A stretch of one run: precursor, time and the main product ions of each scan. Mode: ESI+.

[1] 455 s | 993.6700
{(601.521,33); (600.536,43); (599.541,24); (512.422,5); (511.446,7); (510.423,5); (498.406,51); (497.414,100); (496.422,72); (480.421,8); (479.399,16); (478.417,12)}

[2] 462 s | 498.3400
{(498.344,27); (480.334,11); (186.077,33); (185.077,39); (184.073,100); (105.110,14); (104.107,46)}

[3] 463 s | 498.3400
{(480.373,100); (479.414,66); (478.378,5); (186.093,5); (185.072,12); (184.089,28); (104.115,8)}

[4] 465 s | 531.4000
{(531.404,51); (513.394,15); (512.392,6); (186.078,21); (185.077,35); (184.073,100); (105.110,14); (104.107,47)}

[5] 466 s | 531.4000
{(513.424,93); (512.445,100); (511.762,6); (186.104,5); (185.086,10); (184.031,34)}

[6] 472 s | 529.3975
{(512.391,10); (185.077,23); (184.073,100); (105.110,9); (104.107,38)}

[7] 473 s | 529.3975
{(512.467,100); (511.480,30); (185.093,5); (184.086,25)}

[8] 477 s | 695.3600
{(686.721,100); (678.485,13); (677.520,22); (665.323,5); (660.256,8); (656.910,12); (649.552,8); (637.469,15); (635.465,7); (633.847,5); (621.551,8); (607.332,7); (595.335,6); (581.445,6); (565.286,14); (549.328,6); (507.404,9); (495.406,6); (465.312,7); (451.236,11); (433.401,5); (409.185,6); (407.233,7); (397.259,6); (393.242,6); (367.301,8); (351.180,6); (349.315,6)}

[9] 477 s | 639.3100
{(639.310,15); (583.248,100); (582.245,27); (527.186,30); (526.184,15); (395.091,7); (394.089,8); (393.085,5)}

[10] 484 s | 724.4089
{(715.836,33); (707.477,100); (706.515,93); (705.531,41); (691.541,15); (689.499,38); (680.453,13); (666.395,26); (665.431,28); (664.501,30); (663.566,24); (661.400,12); (659.401,15); (648.687,14); (636.573,18); (635.027,14); (603.331,13); (594.487,28); (591.594,12); (551.449,15); (550.464,14); (549.453,16); (536.295,17); (492.304,13); (479.501,13); (478.441,12); (451.382,13); (269.262,12)}

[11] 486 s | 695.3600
{(686.856,39); (678.468,48); (677.523,100); (676.801,38); (659.388,30); (649.453,20); (637.400,23); (635.532,45); (621.391,43); (591.371,28); (581.688,36); (565.277,47); (561.499,21); (551.300,34); (549.396,24); (533.278,19); (522.648,23); (509.325,23); (507.361,26); (495.402,19); (481.363,23); (451.240,21); (437.387,27); (419.385,25); (395.154,21); (393.311,22); (391.318,43); (184.078,50)}

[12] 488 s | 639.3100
{(639.310,17); (583.248,100); (582.245,22); (527.186,32); (526.183,15); (395.091,6); (394.089,8); (393.086,5)}

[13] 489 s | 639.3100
{(583.271,100); (582.377,25)}

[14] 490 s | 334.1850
{(317.127,100); (316.175,70); (299.194,19); (291.274,8); (276.142,10); (274.182,9); (271.098,8); (267.277,8); (260.174,7); (257.200,8); (215.085,16); (204.123,8); (171.094,34); (169.038,31); (166.957,16); (157.120,10); (155.067,15); (153.151,9); (149.145,16); (141.138,15); (139.086,9); (123.111,14); (115.105,17); (113.048,18); (111.069,13); (109.044,22); (101.125,25); (98.968,16)}

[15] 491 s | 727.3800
{(727.384,43); (669.330,100); (613.268,34); (369.182,10)}

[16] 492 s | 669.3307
{(669.331,31); (614.274,5); (613.269,80); (557.207,55); (369.182,100); (313.120,33); (283.109,13); (245.094,8); (181.026,21)}

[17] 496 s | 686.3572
{(669.370,100); (651.450,4)}

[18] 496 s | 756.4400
{(756.435,14); (669.331,100); (613.267,49); (557.206,9); (369.183,16); (184.073,7); (177.112,5); (133.086,17)}

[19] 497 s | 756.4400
{(747.305,18); (669.353,100)}

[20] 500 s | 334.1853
{(317.130,100); (316.198,48); (306.179,4); (299.195,14); (298.049,4); (290.194,5); (274.241,10); (246.268,5); (243.228,5); (215.172,18); (204.189,6); (171.029,31); (169.130,21); (167.098,12); (156.992,17); (149.018,12); (141.070,6); (131.119,6); (123.103,12); (115.128,21); (113.062,17); (111.101,12); (109.088,17); (101.039,19); (99.063,16); (97.129,20); (95.094,5)}

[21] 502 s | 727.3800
{(727.383,44); (669.330,100); (613.269,33); (557.199,6); (369.181,10); (367.172,4); (123.041,6)}

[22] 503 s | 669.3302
{(669.330,44); (613.268,98); (557.206,56); (369.182,100); (313.119,29); (283.109,11); (245.093,7); (181.026,18)}

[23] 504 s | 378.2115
{(337.205,6); (336.220,6); (319.194,100); (318.210,23); (99.043,5)}

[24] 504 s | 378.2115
{(361.189,10); (360.269,14); (320.195,4); (319.189,100); (318.252,12); (248.202,4); (157.052,6); (141.090,4); (115.128,6); (113.053,4)}

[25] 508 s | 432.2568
{(424.840,5); (416.275,45); (415.343,100); (405.461,9); (404.454,6); (401.353,4); (398.262,6); (397.315,12); (389.354,4); (387.442,9); (375.224,7); (373.176,11); (322.960,5); (321.102,6); (307.249,5); (291.240,4); (289.174,7); (275.114,5); (141.124,5)}

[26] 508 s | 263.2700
{(245.224,49); (217.165,4); (132.133,100); (123.146,4)}

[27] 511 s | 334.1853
{(317.180,100); (316.229,69); (306.323,7); (299.210,21); (292.290,7); (290.152,7); (289.276,9); (274.009,23); (215.115,17); (205.123,7); (204.130,11); (183.135,7); (171.164,37); (169.140,26); (166.937,15); (157.115,26); (149.040,17); (141.109,14); (139.123,13); (131.110,9); (123.124,15); (115.129,28); (113.078,16); (111.125,13); (109.069,16); (101.073,37); (99.104,14); (97.106,24)}

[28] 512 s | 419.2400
{(402.209,16); (401.309,100); (400.360,7); (391.318,7); (383.389,10); (377.287,4); (373.376,6); (363.155,13); (361.262,7); (359.155,16); (319.264,6); (293.183,5); (275.230,6)}

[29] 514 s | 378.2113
{(361.195,64); (360.379,100); (359.406,15); (343.304,21); (332.335,8); (320.123,8); (319.215,46); (318.249,41); (301.249,7); (290.219,7); (289.293,8); (248.209,31); (231.181,10); (195.206,15); (157.156,29); (153.009,7); (142.161,8); (141.130,24); (139.108,8); (123.075,20); (121.125,10); (115.088,29); (113.083,33); (111.097,22); (101.122,28); (99.074,57); (97.093,44); (85.062,14)}

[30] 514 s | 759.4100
{(759.404,5); (701.357,40); (401.208,100); (245.093,9); (241.062,7); (184.073,13)}

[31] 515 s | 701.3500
{(701.356,8); (401.208,100); (245.093,22); (241.062,14); (189.031,5)}

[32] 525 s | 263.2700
{(245.207,40); (132.122,100)}

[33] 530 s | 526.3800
{(526.379,10); (508.365,6); (283.262,4); (186.077,27); (185.077,40); (184.073,100); (104.107,5)}

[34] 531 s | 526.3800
{(509.421,19); (508.427,100); (507.481,19); (506.437,4); (186.080,19); (185.064,29); (184.074,72)}

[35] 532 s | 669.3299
{(669.330,42); (613.268,95); (557.206,55); (501.143,4); (369.182,100); (313.119,32); (283.109,12); (245.093,8); (181.026,18)}

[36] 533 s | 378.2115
{(361.176,100); (360.354,82); (359.318,11); (343.209,15); (319.302,20); (318.247,27); (290.148,22); (289.292,10); (287.190,13); (248.242,33); (196.209,10); (195.073,14); (157.178,43); (155.108,17); (142.166,16); (141.011,30); (139.178,12); (137.131,11); (125.087,13); (123.081,38); (115.155,64); (113.097,44); (111.034,42); (109.071,12); (101.009,29); (99.057,69); (97.113,46); (95.133,13)}

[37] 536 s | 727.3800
{(710.496,25); (709.492,71); (708.566,30); (697.440,26); (683.341,27); (669.436,53); (667.278,90); (653.330,37); (639.338,41); (629.302,26); (613.213,24); (611.418,23); (597.322,100); (595.402,28); (555.423,24); (553.315,27); (541.173,23); (539.332,26); (523.379,33); (483.229,49); (481.344,31); (467.181,29); (465.289,26); (441.281,38); (425.070,56); (367.282,28); (309.084,36); (295.187,36)}

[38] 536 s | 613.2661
{(613.267,25); (557.205,67); (501.142,7); (369.182,25); (313.119,100); (283.109,13); (245.093,8); (227.046,6); (189.031,5); (181.026,8)}

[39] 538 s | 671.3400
{(615.274,100); (614.270,47); (559.210,48); (558.209,33); (557.207,7); (371.188,38); (370.185,67); (369.181,46); (315.126,8); (314.123,16); (313.119,17); (284.113,5); (283.109,7); (245.093,6); (182.029,5); (181.026,18)}

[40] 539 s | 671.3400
{(654.455,9); (653.366,18); (639.381,18); (621.344,9); (615.313,100); (614.349,42); (613.295,7); (593.360,35); (575.370,16); (559.261,4); (541.248,5); (370.240,4)}

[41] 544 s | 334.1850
{(317.165,100); (316.256,88); (306.254,6); (299.257,18); (298.349,8); (274.158,10); (257.163,7); (225.231,6); (217.073,7); (215.140,19); (171.144,19); (169.167,26); (167.162,13); (157.121,13); (155.197,6); (149.141,14); (141.140,9); (137.178,8); (131.013,10); (125.064,9); (123.078,13); (115.089,14); (113.102,16); (111.117,10); (109.063,16); (101.084,26); (99.021,15); (97.071,21)}

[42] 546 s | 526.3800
{(526.376,22); (508.366,11); (507.364,7); (186.078,20); (185.077,34); (184.073,100); (105.110,12); (104.107,41)}

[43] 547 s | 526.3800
{(508.252,27); (507.431,100); (185.095,7); (184.139,25)}

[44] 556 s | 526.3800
{(526.376,30); (508.366,12); (186.077,23); (185.077,38); (184.073,100); (105.110,13); (104.107,41)}

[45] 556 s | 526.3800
{(526.386,5); (508.395,100); (507.406,34); (506.396,5); (186.047,5); (185.067,8); (184.075,21)}

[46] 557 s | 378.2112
{(361.193,90); (360.340,100); (343.241,25); (342.400,16); (336.072,9); (332.252,8); (327.109,9); (318.243,21); (290.287,10); (289.141,10); (248.171,36); (231.086,11); (171.179,14); (159.169,9); (157.056,43); (155.152,11); (142.108,12); (141.076,27); (137.133,13); (124.992,16); (123.091,25); (115.093,40); (113.067,32); (111.025,18); (109.117,20); (101.065,24); (99.108,54); (97.068,35)}

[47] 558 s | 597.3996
{(580.410,18); (579.705,8); (524.351,4); (219.172,100)}

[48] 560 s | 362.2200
{(345.198,100); (344.264,32); (343.340,6); (327.171,10); (326.382,5); (318.220,4); (304.228,6); (302.242,8); (232.202,5); (181.121,5); (157.036,12); (123.047,11); (113.132,12); (101.130,8); (99.041,18); (95.112,6)}

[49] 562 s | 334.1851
{(334.182,100); (317.209,66); (316.144,36); (306.257,5); (299.243,11); (290.190,4); (289.077,4); (274.300,7); (271.016,5); (267.177,4); (259.106,4); (215.174,8); (181.221,4); (171.116,16); (169.155,15); (167.111,9); (157.008,9); (149.079,4); (131.039,4); (125.098,6); (123.108,11); (114.995,13); (113.132,15); (111.129,7); (109.078,10); (101.129,18); (99.079,9); (97.105,11)}

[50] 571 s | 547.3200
{(530.327,34); (529.448,100); (528.592,21); (515.452,6); (512.356,7); (511.348,10); (503.328,6); (501.396,6); (489.303,14); (488.337,11); (487.331,40); (485.499,6); (473.330,5); (459.415,10); (447.436,5); (433.404,5); (419.394,4); (417.279,19); (405.439,6); (389.274,4); (343.205,4); (341.181,4); (309.282,6)}

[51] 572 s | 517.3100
{(500.371,16); (499.392,100); (485.451,46); (481.467,17); (473.321,6); (471.507,4); (467.464,59); (459.233,7); (457.337,13); (449.442,7); (443.410,9); (441.413,4); (429.400,5); (419.333,5); (405.321,7); (403.325,4); (401.378,7); (391.442,4); (387.312,16); (385.240,5); (375.429,4); (369.275,7); (327.229,6); (293.309,5); (237.252,6)}

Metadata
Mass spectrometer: LTQ Velos ETD
Run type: pooled QC
Method: LC-MS/MS lipidomics, positive mode
Dataset: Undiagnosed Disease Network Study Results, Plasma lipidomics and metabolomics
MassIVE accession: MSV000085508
